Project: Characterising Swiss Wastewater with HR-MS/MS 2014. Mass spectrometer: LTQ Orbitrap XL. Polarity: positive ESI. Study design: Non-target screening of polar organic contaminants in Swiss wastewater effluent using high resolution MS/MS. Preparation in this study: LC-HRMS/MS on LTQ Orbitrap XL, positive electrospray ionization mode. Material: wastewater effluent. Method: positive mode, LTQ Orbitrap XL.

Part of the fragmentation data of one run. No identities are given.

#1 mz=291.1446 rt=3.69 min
122.9566 45
180.9309 8
229.9947 100
246.9867 5
258.0237 31
260.0611 3
261.0116 38
273.0358 7
274.9806 20
276.0240 16

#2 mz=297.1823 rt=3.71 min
122.9328 58
186.9353 9
232.0428 7
232.9351 6
233.9985 100
237.0417 5
250.9856 7
252.0820 7
261.0071 37
262.0132 87
278.9742 35
280.0594 23
281.0244 5
281.9794 20

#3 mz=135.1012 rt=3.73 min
58.9167 2
68.8825 7
73.0152 50
88.9816 100
107.1239 7
117.0758 61

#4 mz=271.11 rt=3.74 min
85.9390 69
146.9866 7
166.8817 100
194.0043 6
198.9865 5
210.8882 7
225.1263 13
225.9165 16
226.9685 16
228.9323 10
243.0987 11
252.9446 63
253.8722 25
256.2093 5

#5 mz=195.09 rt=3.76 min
88.9885 6
122.9046 8
132.9753 8
135.0361 8
137.9523 100
148.9946 14
150.1087 9
150.9668 6
152.9721 41
162.9499 12
163.9337 37
166.9243 25
176.9143 94
178.0205 20

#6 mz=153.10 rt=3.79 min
82.9106 99
83.9108 83
92.9704 5
94.9087 26
95.8629 5
107.0228 16
108.9032 27
109.9363 35
111.0210 23
120.9587 27
124.9749 21
125.8806 4
134.9411 100
136.1712 21

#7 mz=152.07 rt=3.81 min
87.9579 3
89.9988 6
90.9237 9
96.0579 3
97.0315 13
104.1210 2
110.0146 36
111.0244 18
121.8726 8
122.8838 16
123.9392 11
133.9331 100
134.9684 93

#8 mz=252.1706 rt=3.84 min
153.8794 4
167.0795 9
170.9781 13
192.9817 19
196.9917 4
206.9536 100
207.9962 4
208.9142 5
210.9234 8
217.0904 4
220.9706 4
225.1095 4
234.9892 77
235.9214 7

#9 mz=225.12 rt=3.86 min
139.9238 55
142.9438 3
150.9537 5
161.0246 4
164.9311 6
178.9076 12
179.9227 3
180.9514 5
182.9897 20
189.0461 9
192.9361 15
196.9834 8
206.9314 100
207.9548 27

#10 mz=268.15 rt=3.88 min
98.0206 6
115.9468 14
120.8837 12
144.9399 28
164.8773 18
190.9271 100
208.0126 10
222.0565 11
223.9630 10
225.9998 39
232.0246 9
233.1003 6
250.0296 86
251.0123 25

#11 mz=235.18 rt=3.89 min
85.9228 100
137.9339 12
149.9624 3
174.9476 3
178.9283 13
188.9913 11
189.9536 3
190.9497 7
191.8886 4
192.9413 4
203.0368 3
207.0340 11
216.9773 55
217.8936 10

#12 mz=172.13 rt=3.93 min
88.9995 3
89.9769 3
97.9405 3
112.0386 12
125.9226 4
127.9879 4
139.8521 21
144.0287 6
153.9315 100
154.8931 11

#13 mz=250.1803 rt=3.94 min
118.8981 50
129.9709 16
137.9706 7
163.9536 5
164.9544 6
189.9678 6
204.0328 17
205.0305 5
205.8864 7
208.0558 9
218.0682 6
221.9315 12
231.9587 100
232.9135 13

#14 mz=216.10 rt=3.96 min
122.0866 11
134.0468 16
152.0309 13
156.0497 18
156.9420 12
160.0629 11
169.8999 16
173.0570 12
173.8666 83
183.9934 12
186.9863 10
187.9315 29
197.9994 100
198.8918 42

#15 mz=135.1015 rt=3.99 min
73.0637 31
89.0032 100
102.9571 15
107.0000 3
117.0010 82

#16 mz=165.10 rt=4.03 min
69.9582 3
97.0424 3
105.9595 6
108.9086 3
123.0518 17
123.8775 100
125.0432 3
132.8989 10
133.9194 16
135.9453 4
136.9962 12
137.8823 4
146.8904 22
148.0232 14

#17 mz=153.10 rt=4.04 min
83.9470 15
94.9276 5
107.9196 3
110.0940 3
112.1477 5
125.0302 17
134.9187 100
135.9396 8
137.0413 2

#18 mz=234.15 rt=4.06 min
147.9610 9
173.9817 10
174.9577 7
188.0087 23
189.0770 7
190.0513 9
191.9986 11
198.9180 7
200.9021 24
202.0116 9
206.0141 15
215.9327 100
216.9256 44
218.8655 42

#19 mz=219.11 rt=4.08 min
155.1350 9
158.9924 13
159.9961 9
161.0376 6
161.9064 7
162.9964 5
172.9270 18
174.9841 10
176.9606 13
188.0364 7
190.8897 16
200.9536 100
202.0444 22
203.0419 15

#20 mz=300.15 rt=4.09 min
149.9389 3
200.0336 3
210.9710 3
226.9542 100
234.1318 3
239.9806 4
241.9640 2
254.0973 7
256.0066 3
264.1094 3
268.0394 2
272.1139 5
281.9897 32
282.9879 11

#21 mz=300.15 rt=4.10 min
54.9964 3
82.0431 3
82.0455 2
150.0463 3
174.9369 3
184.0155 17
206.9624 3
219.1002 3
227.0579 100

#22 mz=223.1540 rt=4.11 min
97.8703 6
125.9314 12
139.9399 80
142.9303 29
152.9469 13
165.0018 6
178.9294 11
181.9632 8
183.0115 14
188.9957 6
192.9123 17
197.0322 6
206.9727 100
207.9169 31

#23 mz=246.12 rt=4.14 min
95.9858 26
97.0043 17
121.8707 19
138.1121 4
175.9439 4
186.9285 7
200.0407 12
200.9626 12
201.9955 6
203.9965 11
217.9407 64
227.9617 100
228.9590 14
231.0720 8

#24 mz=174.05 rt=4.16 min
117.9024 3
131.9612 19
141.8846 13
144.9678 3
145.8856 100
155.9061 38
156.9708 16
159.0325 9

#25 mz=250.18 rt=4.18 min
129.0146 10
130.8494 7
158.0316 9
160.9371 25
190.0920 8
203.9651 24
205.0675 7
206.0498 13
208.0332 11
217.9839 10
222.0009 12
232.0019 100
232.9742 17
235.0501 10

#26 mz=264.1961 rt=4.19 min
90.8978 25
134.9445 45
171.9794 100
174.0155 4
174.9703 6
204.0006 4
218.0244 17
219.0090 10
220.0614 6
221.9206 4
232.0715 6
236.1284 5
246.0025 78
246.9029 13

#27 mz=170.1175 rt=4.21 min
73.9433 8
88.9521 10
90.0470 4
98.8900 16
110.9622 3
112.0768 9
114.0573 12
125.9650 67
127.9850 14
129.0346 3
129.8784 5
137.0760 7
153.9850 100
154.9373 18

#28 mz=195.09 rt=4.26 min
112.9580 7
126.0477 6
133.0173 5
135.0806 12
137.8183 53
149.0041 21
150.9946 14
151.9335 8
152.9318 100
163.0480 11
164.9889 10
166.9340 18
176.8817 78
177.9246 19

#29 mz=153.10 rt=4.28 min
70.0892 4
70.9523 9
80.8760 3
84.0625 17
93.0020 20
94.9161 23
107.0079 17
108.9786 20
109.8681 12
110.8443 30
118.0327 3
124.8863 61
134.9830 100
135.8963 37

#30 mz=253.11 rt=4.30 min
153.0258 51
166.9817 7
188.9605 6
193.0112 13
197.0549 6
206.8628 39
208.0496 5
209.0672 15
211.0460 5
216.9064 11
221.0586 7
224.9605 11
234.9571 100
236.0535 16
